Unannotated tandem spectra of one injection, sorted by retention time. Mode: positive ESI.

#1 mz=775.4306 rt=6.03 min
89.042	90
91.054	8
98.984	5
105.070	4
125.000	83
139.016	7
184.074	18
185.077	5
187.019	100
201.035	4

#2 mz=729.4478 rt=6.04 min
81.070	4
89.042	73
93.070	3
95.086	4
98.984	4
125.000	71
184.074	13
185.077	3
187.019	100
543.442	7

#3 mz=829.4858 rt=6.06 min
81.070	2
89.042	100
91.054	6
98.984	4
105.070	2
117.070	2
125.000	91
145.101	2
184.073	12
187.019	95

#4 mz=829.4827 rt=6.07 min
89.042	80
91.054	4
93.070	2
98.985	4
105.070	3
117.070	2
125.000	71
139.016	3
184.074	16
187.019	100

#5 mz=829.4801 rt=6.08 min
79.055	2
89.042	92
91.054	5
98.984	6
105.070	3
119.086	2
125.000	86
131.086	2
184.074	17
187.019	100

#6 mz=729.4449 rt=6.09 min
81.070	4
86.097	2
89.042	93
91.054	4
95.086	7
98.984	6
125.000	98
184.074	21
187.019	100
543.441	7

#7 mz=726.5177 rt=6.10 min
86.097	11
89.042	6
98.984	1
125.000	15
184.074	100
187.019	6

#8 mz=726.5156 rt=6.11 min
86.097	10
89.042	5
125.000	13
184.074	100
187.019	7
726.519	2

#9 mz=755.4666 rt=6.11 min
81.070	4
89.042	100
91.054	3
95.085	4
98.984	5
125.000	98
184.074	8
187.019	100
311.258	4
569.456	6

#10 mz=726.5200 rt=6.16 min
86.097	12
89.042	12
90.046	1
125.000	18
184.074	100
187.019	10
188.021	1

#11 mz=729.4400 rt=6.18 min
81.070	4
89.042	77
91.928	3
93.070	3
125.000	82
184.073	33
185.077	3
187.019	100
543.442	9
570.014	3

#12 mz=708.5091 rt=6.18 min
327.077	5
383.140	30
439.204	63
495.267	100
496.268	4
551.328	55
553.338	4
607.391	41
609.401	5
663.452	37

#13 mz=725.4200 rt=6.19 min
81.070	3
86.097	6
89.042	75
91.054	2
93.070	2
125.000	69
184.074	42
185.077	6
187.019	100
539.408	5

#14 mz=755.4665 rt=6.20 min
81.070	4
89.042	82
91.054	3
95.086	3
98.984	4
125.000	86
184.073	8
187.019	100
311.258	4
569.457	6

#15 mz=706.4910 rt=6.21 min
91.929	3
125.001	3
327.079	16
383.142	32
439.204	56
472.364	2
495.266	100
551.329	43
607.393	33
663.458	18

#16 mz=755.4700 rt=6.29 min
81.070	3
89.042	73
93.070	2
98.984	3
125.000	67
184.074	8
185.077	2
187.019	100
311.257	3
569.459	6

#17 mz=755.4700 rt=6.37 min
81.070	3
89.042	71
91.054	2
95.086	3
98.984	4
125.000	71
184.074	9
187.019	100
311.259	3
569.459	6

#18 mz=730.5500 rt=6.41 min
86.097	14
89.042	6
125.000	15
184.073	100
187.019	7
590.518	1

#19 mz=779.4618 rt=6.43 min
79.054	3
81.070	3
89.042	95
91.054	3
93.070	4
95.086	4
125.000	96
184.074	12
187.019	100
593.455	3

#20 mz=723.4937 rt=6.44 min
81.070	2
85.028	3
86.097	10
95.086	3
125.000	6
184.074	74
185.077	10
469.279	17
495.294	11
723.502	100

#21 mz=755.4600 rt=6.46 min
81.070	2
89.042	69
93.070	3
95.085	2
98.984	3
125.000	65
184.073	10
187.019	100
311.258	4
569.455	4

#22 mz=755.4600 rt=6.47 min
81.070	2
89.042	81
91.054	4
95.086	4
125.000	86
184.073	10
185.077	2
187.019	100
311.257	2
569.456	5

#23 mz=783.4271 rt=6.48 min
125.000	5
184.073	6
187.020	4
270.986	16
273.180	8
329.027	21
555.222	64
555.403	6
557.409	5
783.432	100

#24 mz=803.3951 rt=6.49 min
89.042	16
125.000	3
184.073	12
187.020	6
270.986	10
293.148	6
329.027	18
555.222	31
575.190	31
803.400	100

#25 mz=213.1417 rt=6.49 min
88.076	1
113.017	1
129.048	20
131.027	6
145.043	33
147.022	3
179.100	7
195.132	18
197.111	10
213.142	100

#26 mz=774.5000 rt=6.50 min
86.097	58
89.042	6
125.000	6
146.982	86
184.074	42
528.745	5
569.461	9
591.440	100
715.433	39
774.509	33

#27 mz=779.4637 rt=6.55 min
81.070	2
89.042	82
91.054	2
95.086	4
98.984	4
125.000	74
184.074	7
187.019	100
309.241	4
593.453	4

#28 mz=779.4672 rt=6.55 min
81.070	4
89.042	82
93.070	3
95.086	4
98.984	3
125.000	76
184.074	4
187.019	100
309.242	3
593.456	3

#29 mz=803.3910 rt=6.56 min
89.042	37
184.074	6
187.018	6
270.986	9
288.997	5
329.028	18
555.220	22
575.190	24
617.455	6
803.399	100

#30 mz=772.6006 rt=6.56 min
86.097	54
89.042	5
146.982	21
184.073	100
311.258	67
446.793	5
547.471	32
589.425	17
636.423	6
713.418	5

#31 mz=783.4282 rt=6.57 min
89.042	2
125.000	4
187.019	3
198.965	2
270.986	11
273.180	6
288.997	3
329.028	17
555.221	46
783.431	100

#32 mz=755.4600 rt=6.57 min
81.070	2
86.097	2
89.042	87
91.054	3
95.086	2
125.000	87
184.074	12
185.077	3
187.019	100
569.457	5

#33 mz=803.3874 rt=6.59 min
89.042	100
91.038	5
146.982	10
184.074	14
270.985	19
293.149	10
329.027	27
555.221	36
575.194	38
617.452	11

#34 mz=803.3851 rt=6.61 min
89.042	100
125.000	5
146.982	11
184.074	8
270.985	13
273.179	4
329.028	25
555.219	29
575.190	30
617.449	4

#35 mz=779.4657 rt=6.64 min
81.070	4
89.042	83
91.054	2
95.086	4
98.984	4
125.000	72
184.073	6
187.019	100
309.242	3
593.456	4

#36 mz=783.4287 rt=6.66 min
89.042	4
125.000	4
187.019	4
198.965	2
270.986	10
273.180	7
288.997	2
329.028	17
555.222	55
783.431	100

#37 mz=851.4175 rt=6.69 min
89.042	9
91.929	1
270.986	7
273.180	4
288.997	2
329.027	12
345.024	1
555.222	34
766.226	1
783.431	100

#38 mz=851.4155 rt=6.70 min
89.042	6
91.928	2
148.926	2
270.986	10
273.181	7
288.995	2
329.029	14
393.192	1
555.221	43
783.432	100

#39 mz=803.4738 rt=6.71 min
89.042	100
90.046	2
91.038	1
125.000	1
146.982	10
184.074	4
329.027	2
555.219	4
575.186	5
617.453	13

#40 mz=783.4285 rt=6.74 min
89.042	5
125.000	6
187.019	5
270.986	11
273.180	7
288.997	3
329.028	18
453.283	2
555.222	55
783.431	100

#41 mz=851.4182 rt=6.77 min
89.042	3
148.926	2
270.985	10
273.180	4
288.997	1
329.028	10
345.024	1
555.221	48
555.307	2
783.431	100

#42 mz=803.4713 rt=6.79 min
89.042	100
91.038	2
91.054	1
146.982	10
157.159	1
184.074	2
185.232	1
307.111	1
617.456	10
741.435	1

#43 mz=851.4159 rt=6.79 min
89.042	2
270.986	9
273.181	2
288.995	1
329.028	14
345.025	2
478.077	1
555.222	46
641.244	1
783.431	100

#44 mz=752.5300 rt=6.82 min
86.097	14
89.042	3
125.000	8
146.982	3
184.074	100
187.019	2
569.456	1

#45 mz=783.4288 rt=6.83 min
89.042	4
125.000	6
187.019	4
198.964	2
270.985	13
273.180	6
288.995	3
329.028	18
555.221	60
783.431	100

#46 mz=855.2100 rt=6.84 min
89.042	15
91.057	6
125.000	16
178.897	3
187.019	5
306.040	4
616.751	4
711.594	4
782.632	4
855.206	100

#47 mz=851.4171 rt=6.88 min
91.057	28
167.056	10
285.010	12
299.061	15
329.028	12
355.071	21
356.071	15
359.029	13
555.222	42
783.431	100

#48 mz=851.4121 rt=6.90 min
91.057	9
270.986	10
273.179	3
285.011	6
299.060	3
329.027	13
355.071	9
356.071	3
555.222	47
783.431	100

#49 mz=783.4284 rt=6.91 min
89.042	3
125.000	4
187.019	4
189.015	2
270.986	10
273.180	6
288.997	2
329.028	14
555.222	46
783.431	100

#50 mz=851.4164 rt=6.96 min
89.042	2
166.093	1
215.936	1
270.985	10
273.180	5
329.029	11
345.025	2
418.996	1
555.222	42
783.431	100

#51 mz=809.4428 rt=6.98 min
201.001	3
257.934	3
270.986	7
280.846	4
301.982	3
329.028	13
555.222	34
581.235	19
653.319	4
809.445	100

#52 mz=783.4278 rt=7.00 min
89.042	4
125.000	6
187.019	4
198.964	4
270.986	14
273.179	7
288.997	4
329.027	21
555.221	63
783.431	100

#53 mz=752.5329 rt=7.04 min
86.096	16
89.042	2
96.862	1
100.112	2
125.000	9
146.982	1
184.073	100
290.079	1
500.394	1
520.364	2

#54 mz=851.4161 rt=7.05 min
89.042	2
148.926	2
270.986	7
273.180	4
304.091	1
329.028	10
345.021	1
538.531	1
555.221	47
783.431	100

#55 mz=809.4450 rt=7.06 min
153.931	2
184.073	2
261.139	2
270.986	11
273.178	2
329.026	15
555.221	33
581.237	17
729.800	2
809.446	100

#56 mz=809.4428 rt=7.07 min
78.991	2
184.073	2
270.986	8
273.180	4
294.971	2
329.028	14
555.222	39
579.827	2
581.238	22
809.446	100

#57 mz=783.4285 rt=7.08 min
89.042	4
125.000	5
187.020	3
198.965	2
270.985	11
273.180	7
288.995	3
329.028	20
555.221	52
783.431	100

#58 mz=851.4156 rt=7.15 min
270.986	11
273.180	9
329.029	18
345.023	2
555.221	51
581.083	2
775.601	2
775.747	3
783.286	4
783.431	100

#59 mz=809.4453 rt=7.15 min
209.019	2
230.164	2
270.985	11
289.980	1
299.196	3
329.028	13
449.313	1
555.221	29
581.237	14
809.447	100

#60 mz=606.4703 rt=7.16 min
142.939	11
280.699	2
334.235	7
348.251	21
412.956	2
497.886	2
606.471	100

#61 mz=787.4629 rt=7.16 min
91.929	2
280.335	2
285.242	2
325.235	7
351.251	10
551.247	3
561.450	100
577.265	5
756.865	2
787.463	12

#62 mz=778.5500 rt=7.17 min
86.097	15
89.042	5
125.000	7
184.073	100
186.077	1
187.979	1
276.212	1
356.016	1
396.359	1
554.135	1

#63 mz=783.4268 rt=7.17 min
89.042	3
125.000	5
187.019	5
198.966	3
270.986	10
273.180	7
288.995	3
329.028	14
555.222	56
783.431	100

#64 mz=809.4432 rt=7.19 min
187.018	2
209.019	4
270.985	12
273.181	2
299.195	6
329.027	18
448.768	2
555.222	37
581.237	20
809.446	100

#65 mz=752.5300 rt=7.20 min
86.097	13
89.042	4
100.112	3
125.000	10
146.982	2
184.074	100
187.020	3
520.366	3
569.453	2
687.000	2

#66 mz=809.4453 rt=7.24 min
198.965	2
209.020	2
270.986	14
273.179	2
288.996	2
299.197	2
329.027	22
555.223	37
581.235	16
809.446	100

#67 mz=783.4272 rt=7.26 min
89.042	4
125.000	5
187.019	4
270.986	13
273.181	8
288.997	3
329.028	19
555.221	57
557.417	4
783.431	100

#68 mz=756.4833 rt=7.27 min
89.042	9
95.086	8
125.000	10
184.074	7
187.019	15
211.206	14
285.242	100
437.219	3
495.440	34
511.261	11

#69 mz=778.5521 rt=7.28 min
86.097	13
89.042	5
100.112	1
125.000	9
184.073	100
185.076	3
187.019	1

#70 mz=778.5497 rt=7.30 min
86.097	15
89.042	4
100.112	1
125.000	11
144.102	1
184.073	100
187.019	2
285.243	2
778.561	18

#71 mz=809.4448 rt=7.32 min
198.966	4
270.986	14
273.181	3
286.979	2
288.996	4
299.195	4
329.028	21
555.222	34
581.237	20
809.446	100

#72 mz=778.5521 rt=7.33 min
79.055	2
86.097	15
89.042	6
100.112	1
125.000	11
184.073	100
187.020	2
285.243	2
520.360	1
778.561	17

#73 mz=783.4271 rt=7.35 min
89.042	6
125.000	7
187.019	4
270.986	14
273.180	6
288.997	4
329.028	16
555.222	51
557.417	10
783.431	100

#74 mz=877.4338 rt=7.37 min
89.042	5
119.161	3
270.986	4
278.908	3
329.028	17
555.222	29
581.239	13
809.305	6
809.446	100

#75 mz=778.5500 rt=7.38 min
86.097	10
89.042	6
91.054	1
100.112	1
125.000	11
184.073	100
187.019	3
285.242	2
778.562	18

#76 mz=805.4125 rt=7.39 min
89.042	18
187.019	4
270.985	15
300.870	4
329.027	25
354.666	4
369.726	4
555.224	34
577.208	37
805.417	100

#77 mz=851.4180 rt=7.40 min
91.925	3
91.930	3
148.926	3
270.986	9
329.028	10
555.222	37
653.805	2
704.814	2
783.432	100
794.510	2

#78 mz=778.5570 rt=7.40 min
79.054	2
86.097	13
89.042	6
91.928	2
100.112	1
125.000	8
184.073	100
187.019	3
285.242	5
778.561	20

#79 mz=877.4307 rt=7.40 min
119.033	3
250.801	2
270.986	4
302.260	3
329.027	11
370.866	3
539.737	3
555.222	25
581.235	18
809.447	100

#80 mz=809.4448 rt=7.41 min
198.965	2
270.986	9
273.181	2
288.996	3
299.196	3
329.028	14
555.222	31
581.237	18
583.433	2
809.446	100

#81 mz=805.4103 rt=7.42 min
89.042	15
91.038	4
125.000	4
195.003	3
270.986	5
295.163	4
329.028	16
555.221	19
577.203	20
805.417	100

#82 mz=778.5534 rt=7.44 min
86.097	13
89.042	5
125.000	11
184.074	100
185.077	1
187.019	4
285.242	4
778.560	18

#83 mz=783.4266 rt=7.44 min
89.042	5
125.000	6
187.019	7
270.986	10
273.180	7
285.241	4
329.029	11
555.222	54
557.419	16
783.431	100

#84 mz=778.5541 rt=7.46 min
86.096	13
89.042	6
93.070	1
125.000	9
184.073	100
185.076	1
187.019	5
285.242	4
778.562	15

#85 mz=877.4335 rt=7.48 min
89.042	3
194.949	2
270.987	7
299.802	2
329.027	8
555.222	24
581.239	16
582.361	2
809.446	100

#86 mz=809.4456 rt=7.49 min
198.965	3
270.986	13
288.996	3
299.194	4
329.028	20
453.280	1
555.222	38
581.237	21
583.436	4
809.446	100

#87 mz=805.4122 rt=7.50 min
89.042	19
125.000	4
187.018	4
195.003	5
270.986	15
295.166	3
329.029	21
555.219	36
577.206	34
805.414	100

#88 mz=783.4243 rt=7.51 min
89.042	4
125.000	4
187.019	4
270.985	10
273.181	6
285.242	4
329.028	18
555.221	54
557.418	19
783.431	100

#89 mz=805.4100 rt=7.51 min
89.042	18
91.038	3
91.928	4
187.020	4
270.986	14
295.164	5
329.027	22
555.219	32
577.204	36
805.416	100

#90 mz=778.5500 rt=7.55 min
86.097	12
89.042	7
125.000	11
144.065	1
184.073	100
187.018	6
285.242	3

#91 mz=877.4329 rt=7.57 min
91.929	2
270.985	3
299.195	2
329.028	11
515.163	2
555.222	22
572.095	2
575.549	2
581.240	13
809.446	100

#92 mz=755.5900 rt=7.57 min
89.042	13
125.000	9
187.019	9
258.156	1
336.881	1
450.022	2
473.336	43
473.401	2
638.279	1
755.592	100

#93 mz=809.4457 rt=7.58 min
198.965	3
270.986	9
273.181	2
288.997	2
299.195	3
329.028	13
555.222	29
581.238	17
583.436	4
809.446	100

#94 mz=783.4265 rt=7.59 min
125.000	6
187.019	4
270.986	10
273.180	6
285.243	4
311.258	4
329.028	15
555.221	49
557.416	9
783.431	100

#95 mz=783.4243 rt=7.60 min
89.042	6
125.000	5
270.986	12
273.181	6
285.242	6
312.262	4
329.027	16
555.221	56
557.418	12
783.431	100

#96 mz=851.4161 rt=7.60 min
158.820	2
190.203	2
270.986	10
272.278	2
273.181	4
329.027	9
555.221	42
783.431	100

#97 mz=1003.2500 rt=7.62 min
91.057	29
285.010	7
299.061	11
301.059	8
355.070	9
357.068	9
358.073	9
359.030	9
361.026	9
1003.245	100

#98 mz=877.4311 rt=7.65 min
77.017	1
198.965	1
270.986	7
271.064	1
273.180	2
329.027	10
472.785	2
555.220	22
581.237	13
809.445	100

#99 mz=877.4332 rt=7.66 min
91.926	2
178.801	2
270.986	9
273.180	2
288.995	2
329.026	18
345.020	2
555.221	32
581.237	15
809.447	100

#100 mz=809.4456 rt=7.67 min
198.964	2
270.985	10
273.181	2
288.996	3
299.196	4
329.028	19
555.221	38
581.237	20
583.435	3
809.446	100

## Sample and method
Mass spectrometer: Q-Exactive
Run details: run type: blank
Project: Pseudonitzschia Metabolomes
Keywords: Pseudonitzschia, DOM, Non-targted metabolomics
